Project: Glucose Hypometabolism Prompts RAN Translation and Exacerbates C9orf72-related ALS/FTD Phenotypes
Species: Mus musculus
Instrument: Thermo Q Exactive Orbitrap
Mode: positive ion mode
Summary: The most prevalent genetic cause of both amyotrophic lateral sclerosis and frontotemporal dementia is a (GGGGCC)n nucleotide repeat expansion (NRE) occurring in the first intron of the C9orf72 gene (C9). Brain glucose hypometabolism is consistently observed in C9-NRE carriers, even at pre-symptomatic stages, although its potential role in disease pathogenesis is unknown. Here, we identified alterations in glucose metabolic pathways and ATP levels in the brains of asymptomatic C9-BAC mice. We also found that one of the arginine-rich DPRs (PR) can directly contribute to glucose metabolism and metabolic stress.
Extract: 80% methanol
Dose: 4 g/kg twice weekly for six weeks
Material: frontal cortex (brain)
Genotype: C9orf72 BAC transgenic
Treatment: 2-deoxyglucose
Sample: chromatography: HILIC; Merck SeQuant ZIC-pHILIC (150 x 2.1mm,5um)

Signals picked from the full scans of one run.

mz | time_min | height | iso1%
248.076 | 14.85 | 8.1e4 | -
174.123 | 14.85 | 5.7e4 | -
270.058 | 14.85 | 5.1e4 | -
151.096 | 14.87 | 4.2e5 | -
142.948 | 14.87 | 1.0e5 | -
210.169 | 14.87 | 4.9e4 | -
325.160 | 14.87 | 4.1e4 | -
295.059 | 14.89 | 4.2e4 | -
169.097 | 14.91 | 3.6e4 | -
105.042 | 14.96 | 3.7e5 | -
220.925 | 14.98 | 3.5e4 | -
246.155 | 15.00 | 9.7e4 | -
247.151 | 15.00 | 4.8e4 | -
163.126 | 15.00 | 3.7e4 | -
147.105 | 15.02 | 9.7e4 | -
527.032 | 15.04 | 5.3e4 | -
169.094 | 15.06 | 1.3e5 | -
232.165 | 15.09 | 4.9e5 | 9
191.076 | 15.09 | 1.5e5 | -
184.096 | 15.09 | 4.2e4 | -
252.647 | 15.09 | 4.0e4 | -
141.102 | 15.09 | 3.5e4 | -
84.081 | 15.11 | 1.6e5 | -
74.071 | 15.11 | 7.6e4 | -
112.075 | 15.11 | 5.7e4 | -
322.184 | 15.11 | 4.8e4 | -
92.070 | 15.11 | 4.1e4 | -
212.105 | 15.11 | 4.0e4 | -
129.102 | 15.13 | 2.1e5 | 7
276.152 | 15.13 | 1.3e5 | -
360.068 | 15.15 | 1.1e5 | -
250.037 | 15.15 | 5.0e4 | -
202.107 | 15.15 | 3.4e4 | -
406.144 | 15.21 | 6.8e4 | -
250.050 | 15.21 | 6.7e4 | -
361.120 | 15.21 | 3.7e4 | -
165.050 | 15.23 | 7.4e4 | -
313.033 | 15.23 | 3.7e4 | -
316.050 | 15.25 | 5.5e4 | -
261.120 | 15.25 | 3.5e4 | -
306.074 | 15.28 | 1.4e5 | -
140.001 | 15.28 | 6.0e4 | -
230.990 | 15.28 | 5.6e4 | -
256.042 | 15.28 | 4.9e4 | -
252.971 | 15.28 | 4.4e4 | -
405.198 | 15.28 | 3.6e4 | -
210.060 | 15.30 | 6.1e4 | -
149.059 | 15.30 | 4.7e4 | -
223.058 | 15.30 | 3.9e4 | -
212.105 | 15.32 | 4.1e4 | -
236.997 | 15.34 | 2.9e5 | -
222.054 | 15.36 | 3.9e5 | -
124.039 | 15.38 | 9.1e4 | -
200.022 | 15.42 | 6.8e4 | -
163.126 | 15.42 | 3.8e4 | -
424.101 | 15.45 | 2.8e5 | 17
239.127 | 15.47 | 3.5e4 | -
304.174 | 15.49 | 4.2e4 | -
158.092 | 15.51 | 3.5e5 | -
199.038 | 15.51 | 5.9e4 | -
180.044 | 15.51 | 3.4e4 | -
74.096 | 15.53 | 4.5e5 | -
88.075 | 15.53 | 2.4e5 | -
143.081 | 15.53 | 7.0e4 | -
113.107 | 15.53 | 6.9e4 | -
160.096 | 15.53 | 5.8e4 | -
117.077 | 15.53 | 4.8e4 | -
172.096 | 15.53 | 4.3e4 | -
331.001 | 15.53 | 4.3e4 | -
126.102 | 15.53 | 4.2e4 | -
180.101 | 15.53 | 3.9e4 | -
175.111 | 15.55 | 5.2e5 | 3
260.171 | 15.55 | 4.1e5 | -
386.205 | 15.55 | 2.9e5 | 13
175.129 | 15.55 | 2.0e5 | -
130.589 | 15.55 | 1.9e5 | -
122.076 | 15.55 | 1.6e5 | -
486.062 | 15.55 | 8.4e4 | 22
270.147 | 15.55 | 5.0e4 | -
175.131 | 15.57 | 8.6e4 | -
119.089 | 15.57 | 8.3e4 | -
81.045 | 15.59 | 4.8e5 | -
126.091 | 15.59 | 5.6e4 | -
163.139 | 15.59 | 3.6e4 | -
253.095 | 15.61 | 4.4e4 | -
124.112 | 15.61 | 4.4e4 | -
94.065 | 15.61 | 3.8e4 | -
140.107 | 15.63 | 1.5e5 | -
70.065 | 15.63 | 6.0e4 | -
261.174 | 15.63 | 4.7e4 | -
640.044 | 15.63 | 4.2e4 | -
295.077 | 15.63 | 4.0e4 | -
175.112 | 15.65 | 5.0e5 | -
158.092 | 15.65 | 4.5e5 | 8
130.097 | 15.65 | 3.3e5 | -
197.100 | 15.65 | 3.2e5 | 8
136.075 | 15.65 | 9.7e4 | -
74.096 | 15.67 | 4.0e5 | -
142.122 | 15.67 | 2.5e5 | -
157.108 | 15.67 | 4.4e4 | -
219.082 | 15.70 | 8.4e4 | -
89.059 | 15.70 | 6.8e4 | -
126.066 | 15.70 | 5.8e4 | -
322.992 | 15.72 | 7.6e4 | -
211.096 | 15.72 | 4.9e4 | -
163.140 | 15.72 | 4.0e4 | -
340.018 | 15.74 | 3.8e5 | 8
344.974 | 15.74 | 7.8e4 | -
165.102 | 15.74 | 3.5e4 | -
165.136 | 15.74 | 3.5e4 | -
161.117 | 15.76 | 5.5e4 | -
189.134 | 15.78 | 2.8e5 | -
169.097 | 15.86 | 5.8e4 | -
341.002 | 15.86 | 5.0e4 | -
89.071 | 15.95 | 3.5e4 | -
88.076 | 15.97 | 2.6e5 | -
127.098 | 15.97 | 2.3e5 | -
116.082 | 15.97 | 7.2e4 | -
129.113 | 15.97 | 3.9e4 | -
181.096 | 15.97 | 3.7e4 | -
145.108 | 15.97 | 3.5e4 | -
173.103 | 15.99 | 9.4e4 | -
406.145 | 15.99 | 7.3e4 | -
131.118 | 16.02 | 3.4e4 | -
598.067 | 16.10 | 4.0e4 | -
123.091 | 16.15 | 5.5e4 | -
74.096 | 16.19 | 4.2e5 | -
90.091 | 16.19 | 1.8e5 | -
220.925 | 16.23 | 4.7e4 | -
134.071 | 16.23 | 4.5e4 | -
153.102 | 16.28 | 3.6e4 | -
205.117 | 16.28 | 3.5e4 | -
188.128 | 16.30 | 3.8e4 | -
96.044 | 16.34 | 1.7e5 | -
142.948 | 16.34 | 1.3e5 | -
88.112 | 16.34 | 8.9e4 | -
101.082 | 16.37 | 7.2e4 | -
100.112 | 16.39 | 7.4e4 | -
188.175 | 16.41 | 2.9e5 | 11
114.055 | 16.43 | 7.8e4 | -
222.000 | 16.45 | 5.5e4 | -
135.101 | 16.45 | 3.8e4 | -
119.060 | 16.48 | 3.9e4 | -
181.162 | 16.52 | 1.4e5 | -
173.114 | 16.54 | 1.1e5 | -
162.098 | 16.57 | 7.4e4 | -
158.165 | 16.57 | 5.9e4 | -
164.930 | 16.61 | 9.9e4 | -
183.974 | 16.61 | 6.1e4 | -
322.909 | 16.61 | 3.5e4 | -
100.075 | 16.63 | 2.1e5 | -
152.070 | 16.65 | 1.1e5 | -
128.082 | 16.65 | 7.4e4 | -
257.099 | 16.65 | 3.6e4 | -
106.045 | 16.65 | 3.4e4 | -
155.054 | 16.68 | 2.7e5 | -
212.149 | 16.68 | 6.0e4 | -
245.071 | 16.74 | 3.5e4 | -
195.122 | 16.77 | 2.1e5 | -
109.076 | 16.77 | 6.6e4 | -
173.078 | 16.81 | 4.1e4 | -
168.123 | 16.90 | 2.4e5 | -
393.297 | 16.90 | 6.1e4 | -
227.086 | 16.90 | 4.8e4 | -
146.165 | 16.92 | 3.7e4 | -
172.133 | 16.94 | 4.9e4 | -
74.060 | 17.08 | 2.8e5 | -
185.114 | 17.08 | 7.8e4 | -
144.927 | 17.17 | 6.6e4 | -
168.946 | 17.17 | 6.6e4 | -
166.113 | 17.17 | 3.5e4 | -
104.992 | 17.19 | 7.5e4 | -
339.970 | 17.21 | 3.4e4 | -
222.005 | 17.24 | 5.7e4 | -
250.050 | 17.28 | 1.4e5 | -
261.120 | 17.28 | 9.4e4 | -
236.072 | 17.28 | 6.2e4 | -
452.879 | 17.28 | 4.9e4 | -
194.084 | 17.33 | 1.3e5 | 14
214.098 | 17.33 | 3.6e4 | -
163.125 | 17.35 | 4.5e4 | -
193.094 | 17.35 | 4.3e4 | -
186.034 | 17.37 | 3.0e5 | -
227.060 | 17.37 | 2.6e5 | -
351.936 | 17.37 | 4.7e4 | -
374.902 | 17.37 | 4.2e4 | -
262.981 | 17.37 | 3.4e4 | -
258.021 | 17.39 | 4.1e4 | -
235.080 | 17.42 | 9.1e4 | -
128.953 | 17.46 | 4.3e5 | -
186.995 | 17.46 | 4.3e4 | -
405.198 | 17.48 | 8.1e4 | -
162.034 | 17.48 | 6.4e4 | -
216.011 | 17.51 | 3.5e4 | -
204.044 | 17.53 | 8.7e4 | -
147.076 | 25.03 | 1.9e5 | -
163.132 | 25.26 | 3.3e5 | -
175.118 | 25.26 | 1.1e5 | -
180.159 | 25.26 | 4.0e4 | -
158.153 | 25.72 | 7.4e4 | -
154.159 | 25.72 | 7.3e4 | -
200.022 | 25.72 | 3.5e4 | -
163.132 | 25.74 | 4.4e5 | 8
147.076 | 25.74 | 2.3e5 | -
180.159 | 25.74 | 1.3e5 | -
181.028 | 25.74 | 3.6e4 | -
142.026 | 25.74 | 3.6e4 | -
114.091 | 27.23 | 5.7e4 | -
175.118 | 27.23 | 5.0e4 | -
82.052 | 29.16 | 4.9e5 | -
124.087 | 29.32 | 3.4e4 | -
